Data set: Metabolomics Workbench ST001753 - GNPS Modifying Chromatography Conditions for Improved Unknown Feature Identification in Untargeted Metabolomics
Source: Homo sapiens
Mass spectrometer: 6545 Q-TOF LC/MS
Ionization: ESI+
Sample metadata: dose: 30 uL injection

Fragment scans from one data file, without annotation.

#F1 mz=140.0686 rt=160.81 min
51.9388 25
54.9470 999
57.9347 25
67.9346 48
68.0478 24
70.9415 56
78.9385 46
83.9311 260
84.0805 42
95.9740 138
95.9977 25
96.0779 118
98.9325 33
112.0725 22
121.9530 38
122.9480 37
140.0660 75

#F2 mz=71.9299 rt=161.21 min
40.0121 51
42.0339 256
44.0498 267
53.0365 84
55.0544 504
55.0791 20
55.9346 904
56.0494 112
56.1050 23
57.0575 144
70.0666 117
71.9297 999

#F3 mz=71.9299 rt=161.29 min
42.0338 614
44.0501 324
55.0529 116
55.9349 978
56.2902 30
57.0574 885
70.0626 65
71.9292 999

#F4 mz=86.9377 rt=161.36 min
40.9704 129
42.0360 317
42.9648 79
53.9397 181
55.9344 429
56.0558 46
56.9419 294
57.9324 160
69.9336 999
70.9419 658
72.0015 126
86.9353 123

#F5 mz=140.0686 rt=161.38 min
42.0348 49
53.0003 39
53.9398 94
53.9485 53
54.9476 999
55.9446 42
57.0448 35
67.9351 101
81.9360 34
82.9380 24
83.9320 172
84.0822 65
95.9723 54
96.0786 356
98.9360 69
98.9602 46
121.9532 116

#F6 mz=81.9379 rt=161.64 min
49.9447 509
53.0008 999
80.0505 325

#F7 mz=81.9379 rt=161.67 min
53.0377 719
54.9451 313
55.9351 999
79.9417 861

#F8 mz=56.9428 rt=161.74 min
55.9348 999
56.9410 232
56.9657 112

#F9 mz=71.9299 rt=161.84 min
42.0338 277
43.0179 113
44.0491 39
53.0377 24
55.0534 107
55.9346 999
55.9570 63
57.0579 369
71.9296 482

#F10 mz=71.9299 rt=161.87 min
40.2483 30
42.0333 132
44.0499 149
55.0540 285
55.9348 998
55.9572 159
56.0498 617
57.0577 872
70.0635 87
70.4073 28
71.9296 999

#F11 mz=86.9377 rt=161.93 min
42.9667 111
43.0193 183
44.0514 70
53.9394 133
55.9344 137
56.9436 186
56.9655 184
57.9329 106
69.0315 69
69.9344 999
70.0373 130
70.9420 522
71.0984 39

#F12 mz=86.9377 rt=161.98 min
40.9703 57
44.9915 190
53.9382 173
55.9342 158
56.0490 113
56.9394 31
69.9337 999
70.9421 812
71.0500 21

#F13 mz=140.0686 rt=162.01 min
51.9400 64
53.9387 26
54.9473 999
57.9344 55
68.0502 36
80.9445 39
83.9302 104
95.9747 54
96.0779 220
98.9368 147
98.9589 37
121.9532 134

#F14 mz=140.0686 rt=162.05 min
53.9401 32
54.9473 999
57.9354 94
67.9342 95
70.9398 20
81.0565 45
83.9298 290
94.0598 31
95.9737 114
96.0770 164
98.9363 29
121.9538 41

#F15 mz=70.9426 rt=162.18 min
42.9538 196
43.9554 68
53.9398 833
53.9693 19
55.9341 135
70.9420 999

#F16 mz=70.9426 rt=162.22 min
53.9394 469
70.9417 999

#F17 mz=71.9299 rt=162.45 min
42.0345 248
43.4542 65
44.0513 131
55.0543 301
55.9346 999
55.9549 73
56.0495 179
57.0578 600
71.9294 267

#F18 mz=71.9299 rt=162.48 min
42.0351 499
45.0340 131
55.0545 321
55.9347 954
55.9576 175
56.0492 117
57.0582 182
71.9296 999

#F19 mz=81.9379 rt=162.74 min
49.9877 999
50.0032 160

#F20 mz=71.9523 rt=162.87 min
42.0351 119
55.0556 359
55.9346 999
55.9580 224
55.9793 21
56.0493 297
57.0577 705
70.0662 165
71.9519 839

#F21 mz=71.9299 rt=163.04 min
42.0343 287
55.9352 758
55.9576 134
56.7444 55
57.0576 232
71.9298 999

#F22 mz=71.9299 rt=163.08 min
40.1622 25
42.0338 282
44.0494 440
55.0532 384
55.3914 72
55.9352 999
56.0012 29
56.0495 461
56.2169 32
57.0566 916
70.0647 166
71.9297 706

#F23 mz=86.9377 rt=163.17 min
40.9701 129
40.9884 119
42.9653 75
53.9389 269
55.9334 32
56.0515 191
56.9413 140
57.9312 210
58.0283 220
58.9410 171
69.9344 999
70.9417 962

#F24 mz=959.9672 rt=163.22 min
734.8517 99
842.0812 239
842.1736 17
874.0760 222
874.1912 18
959.9582 999

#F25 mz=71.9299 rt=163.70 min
43.0395 26
44.0497 178
55.0540 372
55.0837 16
55.9346 660
55.9575 167
56.0272 25
56.0493 517
56.0699 28
56.1809 17
57.0576 502
70.0652 168
71.9296 999

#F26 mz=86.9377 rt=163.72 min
43.0421 211
44.0571 240
44.9985 202
53.9394 219
55.9318 158
56.9422 117
69.9343 999
70.9420 475

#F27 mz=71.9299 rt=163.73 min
40.0809 49
40.1360 18
40.3072 22
41.0379 48
42.0343 252
43.9523 100
44.0484 117
55.0550 469
55.9350 801
55.9563 121
56.0499 184
56.0721 44
57.0566 289
57.1416 27
57.2128 67
70.0643 46
71.9302 999

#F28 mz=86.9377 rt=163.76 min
43.0418 71
45.0542 25
53.9388 228
55.9332 161
56.9428 225
58.9423 162
69.9335 804
70.9427 999
86.9356 173

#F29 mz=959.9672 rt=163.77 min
140.0680 254
831.4182 321
852.4146 27
949.1790 105
959.9658 999

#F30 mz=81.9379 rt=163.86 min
55.0554 999
65.9636 494
77.0360 272
79.9424 376
